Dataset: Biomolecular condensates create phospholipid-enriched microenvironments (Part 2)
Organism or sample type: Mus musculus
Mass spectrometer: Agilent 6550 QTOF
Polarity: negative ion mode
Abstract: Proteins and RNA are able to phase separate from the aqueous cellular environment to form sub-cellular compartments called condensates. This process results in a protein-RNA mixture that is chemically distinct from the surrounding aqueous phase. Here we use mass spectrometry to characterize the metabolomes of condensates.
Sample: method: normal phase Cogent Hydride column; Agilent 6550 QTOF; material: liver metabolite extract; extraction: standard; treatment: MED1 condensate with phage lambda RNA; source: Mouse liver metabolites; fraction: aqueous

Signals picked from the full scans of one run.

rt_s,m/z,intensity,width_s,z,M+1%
1576,353.035,1.6e4,13,-,-
1576,339.019,1.4e4,15,-,-
1576,251.006,1.1e4,15,-,-
1576,269.012,8.3e3,11,-,-
1576,189.037,6.9e3,6,-,-
1576,172.029,6.4e3,8,-,-
1576,366.014,6.3e3,8,-,-
1576,365.016,6.0e3,6,-,-
1577,354.032,2.5e4,13,-,-
1577,355.028,2.0e4,13,-,-
1577,295.012,1.9e4,22,-,-
1577,151.021,1.6e4,13,-,-
1577,643.112,1.2e4,5,-,-
1577,239.032,1.1e4,8,-,-
1577,323.003,7.5e3,8,-,-
1577,665.093,6.6e3,4,-,-
1577,278.996,6.4e3,8,-,-
1577,288.034,6.4e3,6,-,-
1577,352.035,6.3e3,7,-,-
1577,287.035,6.3e3,4,-,-
1577,321.008,5.5e3,7,-,-
1577,336.022,5.4e3,6,-,-
1577,350.051,5.2e3,4,-,-
1577,117.019,5.0e3,7,-,-
1577,206.049,4.8e3,5,-,-
1577,230.989,4.5e3,7,-,-
1578,310.025,4.4e4,18,-,-
1578,311.021,3.6e4,19,1,22
1578,130.017,3.4e4,11,-,-
1578,304.052,2.5e4,7,-,-
1578,233.045,2.3e4,15,-,-
1578,42.002,2.3e4,32,-,-
1578,223.008,2.3e4,34,-,-
1578,163.041,2.3e4,12,-,-
1578,309.028,2.0e4,19,-,-
1578,351.023,1.8e4,7,-,-
1578,265.027,1.6e4,14,-,-
1578,259.049,1.6e4,6,-,-
1578,238.038,1.4e4,9,-,-
1578,621.130,1.4e4,6,-,-
1578,162.044,1.3e4,14,-,-
1578,191.036,1.2e4,6,-,-
1578,150.024,1.2e4,12,-,-
1578,177.014,1.2e4,5,-,-
1578,276.055,1.0e4,6,-,-
1578,176.021,1.0e4,9,-,-
1578,129.021,9.4e3,11,-,-
1578,118.037,8.7e3,13,-,-
1578,215.042,8.2e3,7,-,-
1578,303.056,7.7e3,5,-,-
1578,373.003,7.3e3,4,-,-
1578,277.051,6.6e3,7,-,-
1578,171.076,5.7e3,9,-,-
1578,188.039,5.0e3,6,-,-
1578,289.029,4.6e3,4,-,-
1579,174.025,4.2e4,8,-,-
1579,193.031,3.6e4,12,-,-
1579,267.015,3.5e4,20,1,26
1579,266.018,3.4e4,18,-,-
1579,194.031,2.8e4,10,-,-
1579,232.048,2.6e4,11,-,-
1579,195.027,2.5e4,10,-,-
1579,192.034,2.5e4,9,-,-
1579,173.027,2.1e4,11,-,-
1579,222.011,1.8e4,24,-,-
1579,237.038,1.6e4,9,-,-
1579,236.042,1.3e4,8,-,-
1579,147.031,1.1e4,9,-,-
1579,231.051,1.1e4,8,-,-
1579,388.978,1.0e4,5,-,-
1579,133.010,9.1e3,10,-,-
1579,659.086,9.1e3,4,-,-
1579,275.057,5.5e3,5,-,-
1579,132.014,4.8e3,7,-,-
1583,436.978,1.8e4,6,1,43
1584,744.852,4.2e4,4,-,-
1584,228.136,4.1e4,4,-,-
1584,550.898,3.6e4,4,-,-
1584,648.875,3.5e4,4,-,-
1584,842.830,2.6e4,4,-,-
1584,746.852,2.2e4,4,-,-
1584,61.017,2.0e4,60,-,-
1584,336.972,1.7e4,4,-,-
1584,238.995,1.7e4,6,-,-
1584,434.948,1.5e4,4,-,-
1584,406.950,1.0e4,15,-,-
1584,532.925,9.5e3,7,-,-
1584,171.008,7.8e3,4,-,-
1584,504.927,6.6e3,12,-,-
1584,630.902,6.2e3,4,-,-
1585,404.951,4.0e4,15,-,-
1585,502.928,2.1e4,14,-,-
1585,600.905,1.6e4,12,-,-
1585,980.016,1.6e4,142,-,-
1585,142.976,1.4e4,7,-,-
1585,698.882,1.4e4,10,-,-
1585,256.969,1.2e4,6,-,-
1585,796.859,1.2e4,7,-,-
1585,343.056,1.1e4,31,-,-
1585,894.835,9.2e3,6,-,-
1585,602.904,7.8e3,10,-,-
1585,700.881,6.2e3,10,-,-
1585,798.858,6.1e3,5,-,-
1588,179.001,1.3e4,49,-,-
1588,340.004,1.0e4,4,-,-
1588,73.029,4.8e3,17,-,-
1589,164.042,2.0e4,111,-,-
1589,161.047,6.5e3,9,-,-
1589,176.059,6.0e3,7,-,-
1589,848.866,5.0e3,6,-,-
1589,405.954,4.7e3,7,-,-
1590,42.002,2.3e4,131,-,-
1590,103.024,2.3e4,106,-,-
1590,164.986,1.1e4,32,-,-
1590,810.909,5.3e3,6,-,-
1591,147.031,1.8e4,87,-,-
1591,44.997,1.1e4,36,-,-
1591,117.056,6.1e3,6,-,-
1591,328.055,5.5e3,7,-,-
1591,832.890,4.5e3,5,-,-
1592,162.043,1.9e4,103,-,-
1592,734.997,1.6e4,16,-,-
1592,772.953,1.2e4,11,-,-
1592,381.015,6.3e3,13,-,-
1592,172.958,4.1e3,6,-,-
1593,368.997,1.3e4,28,-,-
1593,368.000,1.0e4,18,-,-
1593,190.038,1.0e4,29,-,-
1593,177.056,7.4e3,12,-,-
1593,143.108,6.7e3,8,-,-
1593,756.979,6.2e3,9,-,-
1593,736.997,6.1e3,7,-,-
1593,408.992,6.0e3,10,-,-
1593,774.952,5.7e3,7,-,-
1594,280.048,1.5e4,89,-,-
1594,278.053,8.0e3,13,-,-
1594,233.075,6.3e3,11,-,-
1595,697.041,2.6e4,24,-,-
1595,215.042,1.2e4,58,-,-
1595,388.979,1.1e4,16,-,-
1595,202.999,8.5e3,11,-,-
1596,332.042,1.9e4,128,-,-
1596,223.010,1.5e4,95,-,-
1596,189.036,9.7e3,23,-,-
1596,259.002,9.1e3,29,-,-
1596,188.023,7.2e3,12,-,-
1597,719.022,8.4e3,16,-,-
1597,88.988,7.6e3,11,-,-
1597,268.014,6.9e3,14,-,-
1598,699.041,7.4e3,11,-,-
1598,152.019,7.3e3,11,-,-
1599,366.013,1.3e4,57,-,-
1600,321.008,6.7e3,12,-,-
1602,351.022,2.5e4,78,-,-
1602,278.000,7.1e3,15,-,-
1603,681.067,1.4e4,35,-,-
1603,230.988,8.8e3,22,-,-
1603,201.024,8.2e3,19,-,-
1604,320.061,9.1e3,29,-,-
1604,34.968,8.6e3,18,-,-
1605,225.003,8.2e3,19,-,-
1606,322.006,1.1e4,47,-,-
1606,357.038,8.5e3,14,-,-
1607,376.987,8.1e3,34,-,-
1607,358.996,7.4e3,23,-,-
1608,295.012,1.5e4,83,-,-
1608,989.131,1.4e4,40,-,-
1608,661.086,1.1e4,32,-,-
1608,251.007,9.8e3,36,-,-
1609,209.992,8.2e3,21,-,-
1610,202.999,7.7e3,10,-,-
1612,299.002,9.1e3,5,-,-
1612,88.988,8.5e3,7,-,-
1613,351.047,2.0e4,121,-,-
1613,348.059,1.3e4,57,-,-
1613,87.008,1.1e4,37,-,-
1614,287.037,1.7e4,108,-,-
1617,235.040,2.6e4,125,-,-
1617,333.038,1.3e4,62,-,-
1617,210.989,1.1e4,41,-,-
1619,353.034,1.3e4,69,-,-
1620,290.034,1.1e4,41,-,-
1620,161.021,1.0e4,44,-,-
1620,189.035,9.0e3,9,-,-
1621,176.999,1.2e4,36,-,-
1621,192.992,1.1e4,41,-,-
1621,230.988,8.4e3,8,-,-
1623,222.018,1.2e4,50,-,-
1624,207.995,1.4e4,68,-,-
1624,953.177,9.7e3,32,-,-
1624,153.013,1.3e4,62,-,-
1624,254.995,1.1e4,46,-,-
1624,386.086,8.7e3,16,-,-
1626,226.995,1.6e4,122,-,-
1626,172.030,1.1e4,42,-,-
1628,298.006,1.0e4,44,-,-
1628,973.157,1.9e4,71,-,-
1629,307.105,1.1e4,7,-,-
1630,294.984,1.2e4,65,-,-
1631,189.020,1.2e4,46,-,-
1632,253.999,1.1e4,47,-,-
1634,234.026,1.8e4,98,-,-
1634,139.998,1.1e4,49,-,-
1635,952.179,1.4e4,64,-,-
1635,197.023,1.2e4,56,-,-
1635,192.992,1.1e4,8,-,-
1636,140.995,1.8e4,131,-,-
1636,281.045,1.3e4,69,-,-
1639,189.021,1.2e4,7,-,-
1639,627.137,9.7e3,7,-,-
1641,674.041,1.4e4,88,-,-
1641,391.008,1.1e4,51,-,-
1645,339.019,1.6e4,95,-,-
1649,289.271,1.3e4,7,-,-
1654,180.991,1.1e4,70,-,-
1657,307.104,1.2e4,8,-,-
1658,279.049,1.3e4,70,-,-
1659,957.183,1.4e4,67,-,-
1660,346.000,1.2e4,79,-,-
1661,117.020,1.6e4,94,-,-
1662,207.995,1.3e4,15,-,-
1667,142.994,1.4e4,86,-,-
1669,276.994,1.5e4,125,-,-
1670,289.032,1.7e4,110,-,-
1678,132.014,1.8e4,138,-,-
1679,190.020,1.4e4,8,-,-
1680,355.028,1.7e4,112,-,-
1684,407.091,1.6e4,104,-,-
1691,120.035,1.5e4,134,-,-
1700,275.058,1.5e4,14,-,-
1703,231.051,1.7e4,117,-,-
1707,117.020,1.8e4,26,-,-
1708,234.026,1.7e4,36,-,-
1712,330.045,1.6e4,6,-,-
1719,289.276,2.0e4,8,-,-
1720,407.091,1.6e4,9,-,-
1721,627.137,1.7e4,75,-,-
1721,276.994,1.5e4,8,-,-
1722,117.020,1.7e4,7,-,-
1722,351.047,1.6e4,7,-,-
